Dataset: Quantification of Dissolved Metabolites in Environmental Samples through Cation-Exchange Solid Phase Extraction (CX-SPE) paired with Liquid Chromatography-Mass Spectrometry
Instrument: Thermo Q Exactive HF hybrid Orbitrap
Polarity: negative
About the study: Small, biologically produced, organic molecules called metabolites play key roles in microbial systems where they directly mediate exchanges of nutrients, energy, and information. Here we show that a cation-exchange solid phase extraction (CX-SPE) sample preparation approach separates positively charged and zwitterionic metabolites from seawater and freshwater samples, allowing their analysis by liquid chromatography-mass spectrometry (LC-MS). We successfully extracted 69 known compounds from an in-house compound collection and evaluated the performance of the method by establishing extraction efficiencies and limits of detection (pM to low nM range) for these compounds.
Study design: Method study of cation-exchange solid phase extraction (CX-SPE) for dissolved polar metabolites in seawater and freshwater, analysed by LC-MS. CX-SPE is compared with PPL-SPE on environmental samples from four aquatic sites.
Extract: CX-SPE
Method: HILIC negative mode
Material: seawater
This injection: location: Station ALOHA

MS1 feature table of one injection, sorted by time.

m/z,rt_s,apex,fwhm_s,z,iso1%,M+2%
175.040,119,9.7e4,12,-,-,-
225.090,119,8.6e4,6,-,-,-
136.039,119,7.0e4,5,-,-,-
125.024,119,5.9e4,4,-,-,-
155.071,120,2.8e5,7,-,-,-
199.060,120,2.5e5,8,-,-,-
269.082,120,2.4e5,13,-,-,-
420.141,120,1.9e5,11,-,-,-
271.134,120,1.3e5,7,-,-,-
92.026,120,1.3e5,7,-,-,-
117.045,120,7.5e4,6,-,-,-
457.075,121,3.8e5,6,-,-,-
237.077,121,3.4e5,7,-,-,-
325.185,121,2.3e5,123,-,-,-
421.004,121,2.1e5,6,-,-,-
199.733,121,2.1e5,4,-,-,-
306.076,121,1.2e5,8,-,-,-
465.138,121,1.2e5,11,-,-,-
170.004,121,1.1e5,10,-,-,-
101.023,121,9.9e4,11,-,-,-
268.029,121,9.5e4,7,-,-,-
160.051,121,9.0e4,6,-,-,-
233.155,121,7.8e4,24,-,-,-
328.156,121,6.6e4,24,-,-,-
188.071,121,6.6e4,16,-,-,-
127.039,121,6.4e4,11,-,-,-
149.024,122,2.1e5,6,-,-,-
198.284,122,1.9e5,4,-,-,-
306.086,122,1.8e5,6,-,-,-
314.050,122,1.6e5,10,-,-,-
161.046,122,1.3e5,17,-,-,-
225.056,122,1.2e5,4,-,-,-
234.077,122,1.2e5,25,-,-,-
61.027,122,9.8e4,21,-,-,-
85.040,122,9.6e4,38,-,-,-
158.126,122,7.2e4,12,-,-,-
129.055,123,2.7e5,8,-,-,-
61.017,123,2.4e5,15,-,-,-
148.952,123,2.0e5,303,-,-,-
179.034,123,1.9e5,6,-,-,-
260.982,123,1.2e5,6,-,-,-
337.331,123,1.0e5,16,-,-,-
88.039,123,9.5e4,25,-,-,-
271.044,123,8.7e4,6,-,-,-
150.049,123,7.5e4,8,-,-,-
99.044,123,6.8e4,21,-,-,-
148.112,123,5.7e4,19,-,-,-
165.019,124,2.2e5,7,-,-,-
513.330,124,2.0e5,10,-,-,-
180.033,124,1.4e5,5,-,-,-
388.052,124,1.4e5,6,-,-,-
258.044,124,1.3e5,4,-,-,-
189.113,124,1.3e5,8,-,-,-
178.087,124,8.7e4,10,-,-,-
153.037,124,8.4e4,5,-,-,-
95.060,124,7.4e4,17,-,-,-
238.128,124,7.4e4,12,-,-,-
170.081,124,7.3e4,7,-,-,-
487.307,125,3.7e5,6,1,26,-
139.016,125,3.5e5,6,-,-,-
214.080,125,2.9e5,195,-,-,-
215.997,125,2.4e5,6,-,-,-
212.020,125,2.3e5,17,-,-,-
193.017,125,2.0e5,5,-,-,-
154.014,125,1.9e5,4,-,-,-
61.004,125,1.4e5,12,-,-,-
227.093,125,1.3e5,34,-,-,-
229.063,125,1.2e5,26,-,-,-
150.001,125,1.2e5,6,-,-,-
112.039,125,1.1e5,18,-,-,-
542.716,125,1.1e5,5,-,-,-
195.066,125,1.1e5,18,-,-,-
281.249,125,6.1e4,29,-,-,-
514.325,126,2.4e5,6,1,28,-
125.006,126,1.6e5,9,-,-,-
206.163,126,1.2e5,137,-,-,-
225.077,126,9.5e4,34,-,-,-
155.016,126,8.5e4,4,-,-,-
138.438,126,6.7e4,5,-,-,-
172.991,127,2.3e5,6,-,-,-
196.061,127,2.0e5,9,-,-,-
304.065,127,2.0e5,6,-,-,-
229.018,127,2.0e5,8,-,-,-
197.006,127,1.8e5,8,-,-,-
89.013,127,1.5e5,17,-,-,-
217.018,127,1.4e5,5,-,-,-
156.056,127,1.1e5,14,-,-,-
241.996,127,8.8e4,6,-,-,-
120.019,127,6.5e4,18,-,-,-
181.025,128,3.8e5,6,-,-,-
159.067,128,3.7e5,18,-,-,-
124.051,128,3.6e5,13,-,-,-
122.035,128,3.6e5,8,-,-,-
65.997,128,3.3e5,11,-,-,-
93.008,128,3.1e5,11,-,-,-
131.070,128,2.9e5,7,-,-,-
90.009,128,2.9e5,12,-,-,-
228.034,128,2.9e5,7,-,-,-
107.024,128,2.8e5,21,-,-,-
76.987,128,2.6e5,10,-,-,-
